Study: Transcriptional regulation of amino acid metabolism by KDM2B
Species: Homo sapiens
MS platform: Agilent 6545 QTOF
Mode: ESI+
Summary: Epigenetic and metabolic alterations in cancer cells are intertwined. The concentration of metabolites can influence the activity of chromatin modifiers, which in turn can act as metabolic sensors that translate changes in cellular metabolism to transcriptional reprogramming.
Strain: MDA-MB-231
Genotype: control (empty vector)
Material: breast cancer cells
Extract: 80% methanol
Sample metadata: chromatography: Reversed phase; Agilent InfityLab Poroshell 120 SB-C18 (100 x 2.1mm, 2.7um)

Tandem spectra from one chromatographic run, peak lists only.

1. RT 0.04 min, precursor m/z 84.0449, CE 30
55.0553 3
56.0503 20
56.9660 1
71.9525 1
84.0455 100

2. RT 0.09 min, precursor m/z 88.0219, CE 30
56.0506 3
68.0504 3
69.0707 3
70.0662 100
72.9988 9

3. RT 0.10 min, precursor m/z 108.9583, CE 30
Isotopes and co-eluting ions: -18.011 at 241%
50.8960 22
53.0394 37
67.0552 100
70.0479 73
80.0503 26
81.0707 35

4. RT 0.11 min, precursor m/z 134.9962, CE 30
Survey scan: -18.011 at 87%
55.9354 47
58.9436 32
63.9752 20
75.9465 22
79.0550 18
84.9605 34
90.9482 27
91.0552 39
91.9409 32
95.0503 39
104.9481 22
107.0501 100

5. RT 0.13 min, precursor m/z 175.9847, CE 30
62.9908 2
74.9384 2
86.0069 2
88.0222 100
89.0256 3
90.0183 2
94.0657 2
95.0169 2
114.9570 13
115.9645 8
116.9717 6
117.9800 13
130.0326 87
131.0361 6
132.9673 5
143.9590 2
161.0105 3
161.9712 3

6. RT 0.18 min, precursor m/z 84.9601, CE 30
56.0503 100
57.0345 8
67.0547 4
68.0249 6
71.9525 14
84.9604 36

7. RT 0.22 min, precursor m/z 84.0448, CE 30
55.0553 2
56.0503 19
56.9656 1
71.9525 2
84.0455 100

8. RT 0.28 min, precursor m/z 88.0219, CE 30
56.0503 4
60.0452 2
68.0504 2
69.0707 3
70.0662 100
72.9988 10

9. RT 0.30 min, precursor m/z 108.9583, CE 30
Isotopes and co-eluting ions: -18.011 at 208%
67.0552 92
70.0468 100
80.0503 92
81.0707 52

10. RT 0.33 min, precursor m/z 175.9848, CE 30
62.9903 2
74.9384 2
77.0064 2
86.0062 2
88.0222 100
89.0255 4
94.0657 2
114.9559 18
115.9645 9
116.9719 8
117.9801 15
130.0327 90
131.0360 5
132.9672 7
137.0630 2
143.9590 3
161.0090 4
161.9695 3

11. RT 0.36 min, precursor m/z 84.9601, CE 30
56.0503 100
56.9656 8
67.0552 5
68.0249 6
71.9525 10
84.9605 45

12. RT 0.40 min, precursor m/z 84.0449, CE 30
53.0032 1
55.0552 3
56.0503 19
56.9656 1
71.9525 1
84.0447 100

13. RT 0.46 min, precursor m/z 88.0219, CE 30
56.0502 4
68.0504 2
69.0707 3
70.0662 100
72.9988 9

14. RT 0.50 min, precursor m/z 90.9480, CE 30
55.9354 10
60.0452 9
65.0395 8
70.0662 7
72.0818 100
72.9379 59
74.9951 6

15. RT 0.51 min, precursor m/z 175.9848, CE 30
74.9384 2
86.0068 2
88.0222 100
89.0256 3
95.0170 3
98.9845 1
114.9572 14
115.9645 7
116.9718 5
117.9802 13
130.0326 85
131.0359 6
132.0284 2
132.9670 5
133.9749 1
143.9595 3
161.0081 3
161.9691 4

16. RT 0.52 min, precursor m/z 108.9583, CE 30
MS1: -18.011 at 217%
67.0552 100
80.0503 88
81.0340 45

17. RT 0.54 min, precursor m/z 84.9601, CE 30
51.9469 3
56.0503 100
56.9656 9
67.0552 7
68.0249 4
71.9525 15
84.9605 47

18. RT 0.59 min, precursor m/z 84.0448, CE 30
55.0552 2
56.0503 21
57.0341 1
71.0806 2
71.9525 1
84.0455 100

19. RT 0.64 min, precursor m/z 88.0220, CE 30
56.0502 4
58.0659 3
68.0504 2
69.0707 3
70.0662 100
72.9988 9

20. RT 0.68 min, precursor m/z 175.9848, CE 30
62.9908 2
74.9384 3
86.0070 3
88.0222 100
89.0257 4
95.0160 2
103.9398 2
114.9570 15
115.9646 9
116.9719 6
117.9801 13
130.0327 89
131.0360 5
132.0284 2
132.9674 6
143.9590 2
161.0093 3
161.9708 4

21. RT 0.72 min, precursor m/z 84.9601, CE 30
53.0028 3
56.0503 100
56.9656 11
67.0552 6
71.9525 15
84.9605 44

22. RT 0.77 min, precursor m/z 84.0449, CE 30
53.0028 1
55.0552 2
56.0503 20
57.0464 1
71.9525 1
72.0800 1
84.0455 100

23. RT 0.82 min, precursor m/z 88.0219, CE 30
56.0506 4
58.0659 3
60.0452 2
69.0707 3
70.0662 100
72.9987 8

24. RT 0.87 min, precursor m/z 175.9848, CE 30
74.9384 3
77.0057 2
86.0062 2
88.0222 100
89.0254 2
95.0160 2
98.9845 2
103.9398 2
114.9571 16
115.9643 9
116.9718 7
117.9800 15
130.0325 89
131.0358 6
132.9670 7
143.9590 2
161.0086 4
161.9698 3

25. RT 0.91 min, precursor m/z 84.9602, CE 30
55.0552 3
56.0503 100
57.0583 33
65.0151 3
67.0552 6
68.0254 5
70.0663 17
71.0738 39
71.9525 8
76.9980 3
84.9605 36

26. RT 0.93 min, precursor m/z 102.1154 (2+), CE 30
55.0552 2
56.0502 2
57.0582 26
57.5595 2
58.0659 42
70.0662 3
71.0738 100
71.5753 6
72.0817 47
73.0851 2
74.0971 4
84.0813 15
84.9604 5
85.0891 39
85.5909 5
87.0689 2
112.1130 25
129.1387 4

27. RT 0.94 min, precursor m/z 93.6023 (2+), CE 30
55.0551 3
56.0506 2
57.0582 55
57.5597 3
58.0660 19
70.0662 9
71.0738 100
71.5754 8
72.0817 26
84.0813 16
85.0891 13
85.5908 1
112.1130 31
113.1160 2
129.1386 1

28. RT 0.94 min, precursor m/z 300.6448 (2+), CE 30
70.0658 4
74.0609 24
85.0289 5
86.0607 42
98.0608 12
110.0600 9
112.0759 4
140.0704 7
158.0814 15
176.0916 60
221.1236 8
246.1205 11
263.1462 100
264.1498 9
407.1908 45
408.1940 7
425.2004 54
426.2005 9

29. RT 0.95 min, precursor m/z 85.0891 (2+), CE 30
52.5512 1
55.0552 12
56.0502 33
57.0582 85
57.5598 6
58.0660 10
67.0552 4
68.0504 1
69.0348 1
70.0656 42
71.0737 100
71.5753 7
71.9527 5
72.0817 4
83.0862 2
98.0967 1
112.1129 34
113.1161 2

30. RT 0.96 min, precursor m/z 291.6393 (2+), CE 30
58.0660 4
74.0609 25
85.0289 5
86.0607 42
98.0609 12
110.0599 8
140.0702 6
158.0812 12
176.0915 54
221.1236 8
246.1191 16
256.1358 22
263.1462 70
264.1491 6
365.1688 9
390.1651 12
407.1908 100
408.1899 12

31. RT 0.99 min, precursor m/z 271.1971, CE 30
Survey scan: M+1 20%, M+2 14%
57.0709 1
69.0707 1
84.9605 1
189.1565 1
212.1618 1
224.1609 1
240.9164 1
241.1856 2
242.9508 1
243.2026 7
244.2019 1
258.9264 1
260.9615 1
271.1970 100

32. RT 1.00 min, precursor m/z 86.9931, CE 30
58.0660 2
68.9832 83
70.0663 18
72.9988 2
86.9935 100

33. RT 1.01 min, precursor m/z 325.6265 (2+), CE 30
70.5387 22
74.0609 44
98.0608 16
129.1387 14
140.0702 15
158.0815 22
172.1797 16
176.0911 55
179.5869 35
182.0661 22
186.0807 27
215.0816 26
246.1206 14
251.1060 16
263.1459 100
303.1290 21
333.1508 15
371.1514 47

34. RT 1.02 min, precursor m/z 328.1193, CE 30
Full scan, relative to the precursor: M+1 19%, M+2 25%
69.8913 2
98.9845 13
174.9931 2
200.9739 1
214.1393 100
215.1416 11
218.9843 7
232.9281 2
256.9149 1
281.8984 1
282.8946 2
299.9057 2
300.9040 3

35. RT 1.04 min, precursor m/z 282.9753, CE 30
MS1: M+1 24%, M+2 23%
57.0709 3
69.0707 3
71.0863 2
81.0707 2
83.0862 3
84.0813 2
93.0708 2
95.0863 3
97.1017 2
109.1014 2
121.1011 2
129.1387 2
149.1320 2
168.1462 46
169.1517 5
214.1392 100
215.1414 31
216.1371 6

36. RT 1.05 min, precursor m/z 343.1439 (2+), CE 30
74.0608 8
86.0606 23
90.9769 100
98.0608 8
110.0610 4
140.0702 4
158.0815 5
176.0911 36
206.9538 29
214.1390 28
246.1206 7
263.1456 66
264.1492 8
291.1427 6
300.9038 6
321.1543 6
466.2073 4
510.1953 11

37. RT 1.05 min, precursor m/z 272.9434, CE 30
90.9777 100
204.9581 4
258.9292 1

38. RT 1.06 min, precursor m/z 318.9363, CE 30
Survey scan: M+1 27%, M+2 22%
90.9769 100
120.9871 1
204.9581 10

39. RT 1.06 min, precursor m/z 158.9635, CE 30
72.0452 3
90.9777 100
96.9629 4
114.0552 1

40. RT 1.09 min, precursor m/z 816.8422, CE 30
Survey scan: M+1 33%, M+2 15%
90.9770 35
106.9508 2
158.9637 35
174.9382 1
204.9556 5
226.9527 100
227.9551 2
242.9256 1
272.9461 54
273.9454 6
322.8861 1
340.9324 11
341.9312 1
362.9290 2
408.9187 4
504.8603 1
520.7730 1
572.8468 1

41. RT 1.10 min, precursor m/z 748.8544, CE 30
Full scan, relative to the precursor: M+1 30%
80.9483 9
90.9769 99
96.9221 6
106.9513 8
158.9635 72
204.9562 8
226.9527 100
272.9462 61
273.9453 7
322.8863 8
340.9329 8
408.7927 12
418.8192 8
426.8011 6
436.8338 6
476.7809 27
486.8172 6
498.7752 6

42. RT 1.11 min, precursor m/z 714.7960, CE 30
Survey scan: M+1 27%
80.9483 83
82.9455 32
90.9769 68
96.9222 52
98.9192 18
112.8960 30
158.9635 16
216.9240 19
312.8570 16
314.8564 24
322.8855 22
328.8300 28
338.8586 20
396.8348 30
418.8194 71
436.8353 82
486.8134 100
634.7181 21

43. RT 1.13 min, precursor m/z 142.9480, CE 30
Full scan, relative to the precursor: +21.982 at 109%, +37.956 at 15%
71.7221 43
81.2566 21
82.4953 19
124.9372 100
129.8543 18
137.2077 19
142.9487 82

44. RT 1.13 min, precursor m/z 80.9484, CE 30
80.9483 100

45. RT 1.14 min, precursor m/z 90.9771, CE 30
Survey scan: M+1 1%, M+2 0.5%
52.9630 90
59.0395 84
72.8623 100

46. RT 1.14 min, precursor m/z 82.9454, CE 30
51.4929 1
53.1209 1
56.3199 1
61.3566 1
65.8464 1
68.6485 1
71.4658 2
74.5944 1
82.9456 100

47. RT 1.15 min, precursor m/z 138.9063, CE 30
60.0531 4
63.0943 4
80.9484 100
87.0482 3
111.8647 3
113.9895 4

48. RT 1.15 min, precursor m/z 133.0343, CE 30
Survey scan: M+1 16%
52.8484 78
54.7661 82
59.0670 73
59.7208 76
63.3580 76
72.2393 82
86.9935 100
113.1002 86

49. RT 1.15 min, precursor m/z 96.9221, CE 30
59.1411 5
61.7952 5
67.0906 5
71.7025 6
96.9221 100

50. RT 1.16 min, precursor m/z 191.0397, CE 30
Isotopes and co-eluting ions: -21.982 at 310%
62.9827 2
72.0817 7
84.0214 1
116.8662 1
122.9251 1
134.0190 1
148.1112 1
173.0294 14
174.0136 1
191.0408 100

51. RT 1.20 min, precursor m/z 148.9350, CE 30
71.0329 8
80.9490 15
84.0454 100
85.0482 10
102.0552 50
127.9389 4
130.0494 40
131.0540 8
132.0558 5
142.9747 4

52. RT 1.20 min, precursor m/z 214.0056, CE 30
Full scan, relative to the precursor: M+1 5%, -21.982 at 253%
80.9483 2
96.9222 17
98.9191 9
124.9375 5
159.9969 1
195.9958 2
214.0056 100

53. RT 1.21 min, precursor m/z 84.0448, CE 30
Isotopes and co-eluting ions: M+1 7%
53.0032 1
56.0502 39
84.0454 100

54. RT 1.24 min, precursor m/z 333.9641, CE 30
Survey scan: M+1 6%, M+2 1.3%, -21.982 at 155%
142.9485 5
164.9299 64
180.9035 1
186.9117 2
214.0054 100
215.0096 4
297.9442 1
315.9556 5
333.9651 6

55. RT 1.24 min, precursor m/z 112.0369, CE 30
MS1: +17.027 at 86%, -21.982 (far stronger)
55.0552 49
69.0457 59
70.0657 79
82.0537 48
83.0611 100
84.0813 100
96.0093 44

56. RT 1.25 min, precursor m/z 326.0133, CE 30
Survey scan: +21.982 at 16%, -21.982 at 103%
86.0971 4
98.9845 4
104.1079 4
142.9487 4
144.9522 1
146.9825 42
156.0652 2
164.0296 3
164.9303 1
168.9641 5
180.9041 4
206.0567 100
207.0591 3
228.0368 3

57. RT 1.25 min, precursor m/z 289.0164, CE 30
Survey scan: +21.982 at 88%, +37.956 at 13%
62.9828 5
124.9375 5
142.9487 64
164.0296 1
164.9300 2
168.9641 2
169.9852 16
174.0135 11
174.9974 6
186.9115 12
191.0407 41
192.0238 100
204.9224 2
214.0056 1
228.0365 1
229.9778 3
252.0521 2
270.0653 2

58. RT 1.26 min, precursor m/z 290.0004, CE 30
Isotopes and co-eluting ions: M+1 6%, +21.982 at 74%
62.9829 4
70.9529 1
124.9376 5
142.9487 65
169.9853 12
174.0136 11
174.9975 6
191.0408 8
192.0239 100
193.0277 3
229.9792 2

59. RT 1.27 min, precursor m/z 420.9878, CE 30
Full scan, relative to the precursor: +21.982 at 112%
57.0706 4
71.0863 9
85.1018 5
97.0292 17
124.9376 3
142.9487 100
149.0233 7
150.0275 4
164.9300 22
180.9043 59
214.0056 3
244.8710 4
266.8781 5
282.8527 25
300.8642 3
301.0375 3
304.8323 7
384.8022 5

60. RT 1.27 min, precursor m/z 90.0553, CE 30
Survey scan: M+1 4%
64.9064 6
72.0817 94
90.0556 100
